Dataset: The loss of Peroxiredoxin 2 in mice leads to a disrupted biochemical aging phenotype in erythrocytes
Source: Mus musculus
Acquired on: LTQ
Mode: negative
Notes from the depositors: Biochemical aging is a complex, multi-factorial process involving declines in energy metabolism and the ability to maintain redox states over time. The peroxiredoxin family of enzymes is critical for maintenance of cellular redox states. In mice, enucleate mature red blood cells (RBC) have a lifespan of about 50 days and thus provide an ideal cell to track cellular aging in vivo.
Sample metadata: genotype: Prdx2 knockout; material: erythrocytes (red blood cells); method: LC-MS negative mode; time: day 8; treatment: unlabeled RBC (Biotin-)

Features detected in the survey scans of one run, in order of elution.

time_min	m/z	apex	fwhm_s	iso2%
5.26	472.3	3.4e3	2	-
5.26	415.2	3.4e3	3	-
5.26	386.4	3.4e3	5	-
5.26	883.9	3.0e3	8	-
5.26	752.4	2.7e3	5	-
5.26	140.3	1.9e3	4	-
5.26	304.4	1.8e3	8	-
5.26	759.1	1.4e3	4	-
5.26	656.3	1.1e3	3	-
5.26	397.2	1.1e4	3	-
5.26	762.5	8.3e3	2	-
5.26	745.4	7.4e3	3	-
5.26	326.4	7.3e3	5	-
5.26	778.3	6.6e3	6	-
5.26	523.9	1.4e3	3	-
5.27	339.5	1.2e4	4	-
5.27	418.6	9.6e3	3	-
5.27	818.2	9.3e3	2	-
5.27	831.8	7.4e3	5	-
5.27	730.5	7.2e3	4	-
5.27	433.1	6.6e3	1	-
5.27	881.2	6.0e3	6	-
5.27	860.2	5.5e3	7	-
5.27	359.7	5.0e3	3	-
5.27	795.1	4.8e3	2	-
5.27	830.0	3.5e3	4	-
5.27	870.5	2.8e3	4	-
5.27	674.4	1.9e3	4	-
5.27	248.3	1.9e3	6	-
5.27	348.4	1.6e3	8	-
5.27	509.4	1.4e3	4	-
5.28	792.2	1.0e4	6	-
5.28	766.4	8.7e3	7	-
5.28	238.4	8.2e3	2	-
5.28	526.2	7.1e3	3	-
5.28	307.3	6.5e3	4	-
5.28	836.9	5.5e3	5	-
5.28	888.1	4.7e3	3	-
5.28	174.3	4.0e3	12	-
5.28	467.3	3.7e3	6	-
